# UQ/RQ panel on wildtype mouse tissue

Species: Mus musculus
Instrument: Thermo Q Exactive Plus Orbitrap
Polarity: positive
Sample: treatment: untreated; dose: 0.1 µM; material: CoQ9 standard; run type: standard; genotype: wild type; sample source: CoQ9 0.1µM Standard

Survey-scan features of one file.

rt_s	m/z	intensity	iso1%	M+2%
1	761.6	4.7e4	-	-
3	760.6	9.8e4	-	-
3	663.5	9.1e4	-	-
4	758.6	4.6e4	-	-
5	786.6	1.3e5	-	-
5	627.5	9.5e4	52	-
10	761.6	4.6e4	-	-
10	760.6	9.8e4	48	-
11	786.6	1.3e5	-	-
13	760.6	9.7e4	45	-
14	627.5	1.0e5	-	-
14	663.5	7.8e4	-	-
14	786.6	1.2e5	-	-
14	760.6	9.9e4	-	-
15	786.6	1.3e5	-	-
15	758.6	4.4e4	-	-
15	761.6	4.5e4	-	-
19	761.6	4.8e4	-	-
19	786.6	1.3e5	-	-
19	628.5	4.5e4	-	-
20	663.5	6.9e4	-	-
22	627.5	9.7e4	-	-
22	760.6	9.2e4	-	-
24	663.5	5.7e4	-	-
26	760.6	1.1e5	42	-
27	627.5	1.2e5	-	-
27	786.6	2.1e5	-	-
27	760.6	1.4e5	44	-
28	758.6	6.8e4	46	-
28	760.6	1.6e5	47	25
28	627.5	1.3e5	47	27
28	663.5	7.7e4	-	-
28	816.7	5.3e4	36	-
28	810.6	5.4e4	-	-
28	786.6	2.2e5	-	-
28	836.5	7.1e4	-	-
30	627.5	1.0e5	-	-
31	760.6	9.7e4	-	-
32	627.6	1.0e5	-	-
32	760.6	9.3e4	-	-
33	627.5	1.1e5	-	-
34	627.5	6.7e4	-	-
37	760.6	6.7e4	-	-
38	627.5	8.3e4	-	-
39	627.5	9.2e4	-	-
40	616.5	7.7e4	31	-
40	627.5	9.3e4	-	-
41	760.6	9.8e4	46	-
41	663.5	7.5e4	-	-
41	836.5	4.6e4	-	-
41	674.5	6.3e4	36	10
45	627.5	9.4e4	-	-
45	786.6	1.1e5	-	-
47	786.6	1.3e5	-	-
47	663.5	6.0e4	-	-
47	627.5	9.7e4	-	-
47	836.5	4.7e4	-	-
48	628.5	4.4e4	-	-
50	836.5	4.6e4	9	-
50	627.5	9.8e4	-	-
50	760.6	9.4e4	-	-
51	663.5	5.8e4	-	-
52	751.5	7.5e4	-	-
52	663.5	4.8e4	-	-
52	768.5	8.2e5	-	-
53	770.5	1.2e5	-	-
53	751.5	3.5e5	70	23
53	663.5	5.9e4	-	-
53	789.6	5.6e4	29	-
53	796.6	1.5e5	54	16
53	627.5	1.0e5	-	-
53	768.5	1.2e6	52	-
53	773.5	6.0e5	48	13
53	627.6	9.5e4	-	-
53	789.5	7.1e4	38	16
54	628.5	4.9e4	-	-
54	708.5	9.6e4	48	-
55	708.5	1.0e5	46	11
55	664.5	6.4e4	-	-
56	664.5	1.5e5	37	9
56	664.5	1.4e5	39	-
57	760.6	8.8e4	-	-
58	620.4	1.4e5	37	10
58	789.6	5.8e4	-	-
58	760.6	9.2e4	-	-
58	663.5	6.6e4	-	-
59	627.5	1.0e5	-	-
59	760.6	9.5e4	44	-
61	760.6	8.8e4	-	-
62	678.5	4.8e4	40	-
63	758.6	4.4e4	-	-
64	836.5	4.4e4	-	-
64	634.5	5.2e4	-	-
66	760.6	9.5e4	-	-
66	836.5	4.8e4	-	-
66	628.5	4.8e4	53	18
67	663.5	5.9e4	-	-
67	627.5	1.1e5	-	-
68	760.6	9.1e4	-	-
68	628.5	4.5e4	63	-
69	786.6	1.2e5	-	-
69	663.5	5.2e4	-	-
72	663.5	5.8e4	-	-
73	786.6	1.2e5	-	-
73	760.6	8.7e4	-	-
74	786.6	1.2e5	-	-
75	786.6	1.1e5	-	-
75	628.5	5.0e4	-	-
78	627.6	9.6e4	-	-
78	836.5	4.4e4	-	-
79	760.6	9.3e4	-	-
79	663.5	6.6e4	-	-
81	760.6	9.4e4	-	-
81	663.5	5.3e4	-	-
82	663.5	6.3e4	-	-
84	786.6	1.1e5	-	-
85	628.5	4.9e4	-	-
87	760.6	8.5e4	50	-
88	786.6	1.1e5	-	-
88	627.5	9.8e4	-	-
89	663.5	5.7e4	-	-
89	663.5	6.2e4	-	-
92	786.6	1.1e5	-	-
92	760.6	9.1e4	-	-
92	627.5	1.1e5	-	-
94	663.5	4.6e4	-	-
94	628.5	4.9e4	-	-
95	760.6	8.4e4	-	-
96	627.5	1.0e5	-	-
98	786.6	1.1e5	-	-
98	760.6	8.9e4	-	-
98	789.6	5.7e4	-	-
100	663.5	7.1e4	-	-
101	628.5	5.3e4	-	-
102	758.6	4.5e4	-	-
103	760.6	8.5e4	-	-
104	627.5	1.3e5	-	-
104	836.5	5.2e4	-	-
108	627.5	1.2e5	-	-
108	663.5	6.7e4	-	-
108	627.5	1.3e5	-	-
108	760.6	7.6e4	-	-
109	628.5	6.1e4	-	-
111	760.6	7.5e4	-	-
117	760.6	8.2e4	-	-
120	663.5	7.0e4	61	-
120	760.6	8.5e4	-	-
120	663.5	7.7e4	60	-
121	786.6	1.2e5	-	-
122	760.6	8.4e4	-	-
123	663.5	5.5e4	-	-
123	627.5	1.0e5	-	-
127	760.6	8.8e4	43	-
128	663.5	6.8e4	-	-
129	786.6	1.1e5	-	-
130	760.6	8.4e4	-	-
130	627.5	1.1e5	-	-
131	663.5	6.7e4	-	-
131	628.5	5.0e4	-	-
133	760.6	8.9e4	-	-
136	663.5	6.6e4	-	-
137	760.6	8.5e4	-	-
140	760.6	8.4e4	-	-
141	663.5	6.3e4	-	-
141	786.6	1.1e5	-	-
141	627.5	1.1e5	-	-
142	760.6	8.4e4	-	-
145	627.5	1.1e5	-	-
147	663.5	4.4e4	-	-
148	760.6	8.8e4	-	-
148	628.5	5.1e4	-	-
149	663.5	8.3e4	-	-
149	627.5	1.1e5	-	-
151	760.6	8.4e4	-	-
152	760.6	8.2e4	-	-
154	760.6	8.2e4	-	-
154	663.5	4.4e4	-	-
157	760.6	7.7e4	-	-
157	789.6	5.3e4	-	-
159	760.6	8.8e4	50	-
160	663.5	6.2e4	-	-
161	628.5	4.6e4	-	-
162	760.6	8.8e4	-	-
163	789.6	5.5e4	-	-
163	786.6	1.1e5	-	-
163	760.6	8.0e4	-	-
166	760.6	7.9e4	-	-
166	628.5	5.0e4	-	-
166	663.5	7.0e4	-	-
168	760.6	8.3e4	-	-
170	663.5	6.6e4	-	-
171	627.5	1.1e5	-	-
172	786.6	1.1e5	-	-
172	663.5	5.3e4	-	-
172	760.6	7.8e4	-	-
175	760.6	8.2e4	-	-
175	786.6	1.0e5	-	-
177	760.6	8.1e4	-	-
177	663.5	4.4e4	-	-
179	786.6	1.0e5	-	-
